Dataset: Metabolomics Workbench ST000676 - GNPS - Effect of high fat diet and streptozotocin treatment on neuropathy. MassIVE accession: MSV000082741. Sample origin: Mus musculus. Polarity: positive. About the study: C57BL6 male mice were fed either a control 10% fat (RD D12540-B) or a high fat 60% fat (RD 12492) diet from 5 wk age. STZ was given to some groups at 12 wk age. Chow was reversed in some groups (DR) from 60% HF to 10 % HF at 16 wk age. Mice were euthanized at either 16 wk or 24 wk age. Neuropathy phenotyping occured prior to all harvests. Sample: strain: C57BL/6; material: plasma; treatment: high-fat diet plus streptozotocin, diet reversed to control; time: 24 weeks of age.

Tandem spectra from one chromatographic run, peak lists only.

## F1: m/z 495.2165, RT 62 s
495.2183 (999)
184.0729 (532)
185.0757 (144)
477.3205 (86)
104.1056 (27)
435.1685 (20)
125.0001 (18)
86.0972 (15)
437.1938 (14)
413.2823 (11)

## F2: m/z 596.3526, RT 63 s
596.3592 (999)
184.0736 (222)
200.2343 (53)
318.1175 (44)
311.2348 (41)
579.3039 (30)
317.1083 (27)
536.1716 (21)
293.2331 (21)
140.1174 (19)

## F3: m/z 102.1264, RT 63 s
60.0464 (999)
102.1278 (819)
60.0834 (182)
84.0808 (24)
58.0668 (21)
57.0722 (20)

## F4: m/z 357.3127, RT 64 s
59.0625 (999)
357.3137 (881)
340.1792 (358)
284.1124 (233)
228.0523 (159)
256.9680 (129)
341.0887 (105)
227.0499 (93)
119.0847 (59)
88.1086 (58)

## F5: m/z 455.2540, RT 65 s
455.2589 (999)
59.0629 (298)
397.1989 (17)
453.7254 (11)
395.2057 (10)
438.3384 (8)
239.1538 (7)
437.2978 (6)

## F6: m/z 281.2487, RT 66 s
151.0275 (999)
150.0268 (852)
149.0213 (568)
281.2473 (438)
207.0923 (194)
263.2372 (137)
123.0332 (70)
95.0849 (59)
121.0284 (58)
206.0822 (55)

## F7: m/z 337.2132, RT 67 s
337.2131 (999)
59.0618 (780)
133.0649 (148)
187.1114 (72)
279.0958 (37)
119.0866 (26)
131.0874 (21)
144.0932 (20)
105.0693 (19)
159.1197 (19)

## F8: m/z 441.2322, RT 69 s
424.3402 (999)
284.1844 (416)
119.0846 (367)
59.0618 (328)
423.3422 (275)
283.1703 (263)
134.0891 (217)
423.3190 (183)
283.1844 (180)
383.3184 (174)

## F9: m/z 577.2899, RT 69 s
519.3284 (999)
577.2919 (665)
518.3275 (112)
184.0745 (94)
501.3170 (70)
104.1057 (40)
560.3793 (37)
59.0622 (36)
564.3038 (35)
494.3164 (30)

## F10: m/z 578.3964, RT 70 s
520.3418 (999)
184.0727 (365)
578.3958 (175)
502.3302 (36)
566.3212 (21)

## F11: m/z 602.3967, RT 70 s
544.3414 (999)
184.0727 (245)
602.3936 (188)
526.3326 (40)

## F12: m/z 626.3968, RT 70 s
568.3408 (999)
626.3949 (142)
184.0728 (141)
550.3298 (67)

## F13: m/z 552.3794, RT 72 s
494.3270 (999)
552.3801 (172)
184.0725 (114)
476.3181 (62)
104.1062 (22)

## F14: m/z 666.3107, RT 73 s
666.3108 (999)
606.2878 (331)
367.1958 (115)
550.2633 (92)
503.1921 (56)
547.2106 (17)
104.1079 (16)
547.2379 (15)
423.2269 (12)
501.1735 (10)

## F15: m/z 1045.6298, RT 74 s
520.3437 (999)
1045.6376 (812)
544.3423 (232)
568.3451 (45)
184.0743 (32)
502.3341 (21)

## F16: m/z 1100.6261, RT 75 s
568.3414 (999)
566.3333 (530)
520.3475 (422)
1063.6794 (410)
544.3555 (376)
590.3165 (345)
542.3122 (294)
590.3427 (289)
1042.7162 (260)
1069.6302 (237)

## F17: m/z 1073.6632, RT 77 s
1061.6614 (999)
520.3405 (627)
542.3269 (574)
544.3436 (354)
548.2768 (303)
566.3185 (238)
568.3336 (115)
545.3439 (84)
543.3297 (69)
546.3443 (69)

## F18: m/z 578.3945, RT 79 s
520.3417 (999)
578.3963 (143)
184.0729 (137)
502.3306 (71)
104.1072 (22)

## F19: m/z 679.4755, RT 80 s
679.4789 (999)
619.3129 (148)
662.4628 (84)
619.1939 (24)
291.2346 (23)
662.4291 (22)
542.3177 (17)
503.2853 (15)
292.2315 (14)
559.2823 (14)

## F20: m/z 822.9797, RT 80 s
822.9807 (999)
104.1055 (24)
551.3165 (24)
563.3187 (21)
558.2956 (10)
526.3266 (9)
558.3467 (8)
805.5856 (7)
582.3069 (7)
583.2988 (7)

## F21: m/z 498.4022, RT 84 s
184.0730 (999)
185.0762 (516)
186.0764 (435)
498.4047 (274)
327.2014 (175)
480.3347 (110)
481.3728 (107)
133.0850 (54)
124.9992 (38)
177.1119 (29)

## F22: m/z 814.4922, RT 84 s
542.3272 (999)
814.4898 (590)
566.3275 (513)
543.3258 (507)
567.3261 (329)
483.2500 (236)
507.2496 (191)
544.3436 (145)
520.3400 (102)
104.1067 (64)

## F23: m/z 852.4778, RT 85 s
852.4756 (999)
822.4747 (837)
542.3217 (428)
566.3119 (238)
483.2490 (112)
104.1063 (100)
520.3555 (83)
521.3600 (66)
507.2520 (66)
821.9803 (63)

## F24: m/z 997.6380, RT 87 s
997.6252 (999)
520.3431 (656)
496.3418 (633)
184.0723 (45)
502.3397 (22)
478.3305 (15)

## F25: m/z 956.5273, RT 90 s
542.3248 (999)
956.5301 (465)
518.3215 (268)
479.3048 (70)
496.3354 (58)
568.3447 (56)
478.2873 (49)
569.3356 (34)
898.4754 (27)
104.1063 (25)

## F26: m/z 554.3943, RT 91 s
496.3415 (999)
184.0732 (198)
554.3954 (146)
478.3317 (86)
104.1069 (26)

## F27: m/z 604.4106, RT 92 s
546.3583 (999)
604.4093 (171)
184.0736 (119)
528.3456 (52)

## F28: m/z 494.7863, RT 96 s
478.3422 (999)
184.0676 (981)
435.1948 (794)
479.3274 (667)
473.2694 (662)
494.7935 (653)
311.2650 (537)
478.3267 (333)
313.2753 (269)
435.1668 (159)

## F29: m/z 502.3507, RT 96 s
502.3508 (999)
443.2769 (343)
361.2751 (111)
484.2847 (50)
485.2990 (39)
399.2479 (39)
313.2750 (33)
485.3502 (29)
104.1084 (28)
161.0182 (19)

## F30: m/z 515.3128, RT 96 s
515.3153 (999)
478.3304 (121)
104.1072 (97)
485.7762 (56)
431.1915 (37)
478.2632 (31)
313.2763 (31)
162.9466 (23)
419.1866 (16)
240.0964 (13)

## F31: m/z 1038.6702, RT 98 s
1038.6638 (999)
1013.6638 (236)
518.3260 (211)
568.3341 (76)
1014.6495 (33)
459.2536 (27)
1017.6901 (27)
519.3342 (19)
496.3365 (17)
1017.7227 (16)

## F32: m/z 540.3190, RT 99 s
540.3235 (999)
496.3417 (173)
437.2012 (121)
528.3489 (78)
104.1081 (67)
510.7855 (59)
478.3309 (55)
184.0732 (55)
481.2069 (31)
437.2324 (26)

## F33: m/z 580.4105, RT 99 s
522.3565 (999)
184.0727 (250)
504.3462 (40)

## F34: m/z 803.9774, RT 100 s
518.3265 (999)
773.9780 (752)
544.3313 (320)
568.3573 (205)
104.1083 (198)
459.2560 (190)
568.3292 (103)
774.4615 (102)
519.3366 (70)
519.3224 (68)

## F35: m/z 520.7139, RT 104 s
184.0723 (999)
518.3210 (409)
496.3395 (406)
461.2550 (369)
502.3280 (249)
104.1071 (230)
459.2461 (143)
485.2631 (135)
460.2554 (108)
497.3447 (99)

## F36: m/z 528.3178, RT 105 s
528.3181 (999)
387.2903 (144)
469.2922 (118)
510.2997 (80)
104.1063 (38)
504.3506 (20)
478.3373 (18)
339.2908 (18)
498.7888 (15)
356.2959 (12)

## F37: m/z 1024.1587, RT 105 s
1024.1676 (999)
522.3571 (782)
544.3352 (356)
492.3445 (318)
496.3393 (167)
545.3383 (115)
545.3615 (97)
497.3499 (85)
528.3761 (79)
523.3664 (39)

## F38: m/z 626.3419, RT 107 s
544.3406 (999)
626.3433 (831)
485.2634 (404)
463.2226 (260)
566.3220 (154)
104.1068 (43)
568.3373 (32)

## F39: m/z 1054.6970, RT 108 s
1054.6940 (999)
1043.7106 (376)
522.3575 (165)
544.3384 (52)
1044.7131 (29)
545.3431 (16)
532.3374 (11)
533.3434 (9)
504.3436 (8)

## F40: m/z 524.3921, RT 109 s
184.0742 (999)
506.3546 (868)
185.0770 (501)
186.0786 (355)
104.1075 (293)
105.1104 (110)
522.6959 (78)
341.2983 (63)
124.9997 (60)
86.0973 (48)

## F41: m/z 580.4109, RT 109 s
522.3568 (999)
580.4094 (144)
184.0734 (116)
504.3462 (92)
104.1075 (27)

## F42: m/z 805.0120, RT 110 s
544.3412 (999)
805.0138 (314)
485.2675 (188)
545.3441 (41)

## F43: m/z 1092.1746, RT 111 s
1092.1671 (999)
544.3395 (352)
1065.6893 (147)
545.3412 (132)
1066.7046 (89)
570.3642 (45)
1066.6678 (34)
485.2684 (29)
1074.2161 (23)
104.1084 (19)

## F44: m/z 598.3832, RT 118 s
598.3891 (999)
511.3616 (466)
184.0728 (210)
510.3589 (99)
435.2476 (62)
580.3893 (52)
538.3508 (42)
493.3530 (31)
581.1753 (21)
532.3348 (19)

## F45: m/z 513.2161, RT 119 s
457.1535 (999)
513.2154 (475)
184.0732 (43)
186.0772 (41)
495.3564 (40)
185.0759 (26)

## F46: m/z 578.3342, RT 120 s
578.3393 (999)
520.3447 (203)
88.1119 (174)
435.1757 (70)
519.3124 (34)
449.1551 (32)
184.0725 (25)
279.1617 (25)
457.2063 (21)
502.3325 (20)

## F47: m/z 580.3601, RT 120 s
580.3640 (999)
522.3582 (855)
184.0723 (258)
302.1463 (132)
301.1412 (119)
504.3452 (43)
104.1073 (17)

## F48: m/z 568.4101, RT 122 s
510.3587 (999)
568.4115 (159)
184.0732 (114)
492.3463 (71)
104.1068 (26)

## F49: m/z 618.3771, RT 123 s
618.3820 (999)
88.1123 (188)
531.2804 (25)
559.1716 (13)
533.3353 (9)
119.0853 (6)
616.4050 (5)

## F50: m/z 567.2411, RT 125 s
567.2423 (999)
59.0617 (121)
526.2482 (73)
447.2916 (43)
509.3988 (34)
508.2492 (18)
403.2890 (17)
526.2724 (13)
525.2546 (13)
507.2980 (13)

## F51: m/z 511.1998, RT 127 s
511.2012 (999)
455.1389 (350)
184.0730 (272)
493.3508 (168)
185.0765 (72)
104.1073 (56)
124.9993 (17)
105.1100 (16)
328.2967 (16)
86.0970 (12)

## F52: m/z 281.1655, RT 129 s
151.0277 (999)
150.0254 (836)
149.0229 (615)
281.1656 (295)
207.0905 (180)
206.0915 (87)
205.0884 (38)
123.0292 (29)
121.0258 (26)
127.0884 (26)

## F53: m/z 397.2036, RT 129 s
397.2038 (999)
119.0852 (407)
263.1300 (131)
380.3336 (73)
380.2901 (61)
197.1267 (60)
135.0831 (40)
296.2007 (33)
196.1246 (27)
198.1332 (26)

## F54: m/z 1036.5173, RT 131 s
531.2767 (999)
548.3033 (498)
1036.5195 (392)
397.2041 (64)
411.1833 (38)
119.0853 (35)
547.2721 (31)
307.1186 (23)

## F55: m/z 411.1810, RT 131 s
411.1794 (999)
133.0632 (471)
351.2306 (176)
296.1759 (161)
304.6949 (148)
197.1039 (86)
177.1128 (78)
310.1961 (72)
243.1017 (67)
277.1116 (51)

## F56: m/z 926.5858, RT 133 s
438.3820 (999)
926.5795 (327)
394.3546 (255)
395.3574 (239)
421.3527 (196)
239.1478 (175)
378.3283 (137)
377.3278 (114)
396.3665 (107)
195.1224 (106)

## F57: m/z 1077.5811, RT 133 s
589.3305 (999)
546.3560 (510)
547.3575 (428)
547.2705 (96)
487.2802 (29)
488.2803 (20)

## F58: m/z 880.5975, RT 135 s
531.2762 (999)
548.3063 (446)
880.5860 (422)
820.5696 (365)
350.3267 (117)
546.3501 (93)
397.2027 (76)
624.3437 (58)
333.3025 (52)
623.3409 (47)

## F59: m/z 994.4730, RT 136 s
546.3482 (999)
489.2191 (613)
547.3505 (234)
934.4845 (215)
738.2533 (172)
934.5956 (172)
921.3629 (144)
433.1532 (124)
377.0896 (109)
934.6676 (81)

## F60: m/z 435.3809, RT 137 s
435.3784 (999)
59.0625 (203)
183.0443 (43)
229.0107 (41)
377.1956 (29)
80.9476 (19)
228.9968 (18)
379.0935 (16)
377.2639 (16)
353.1474 (16)
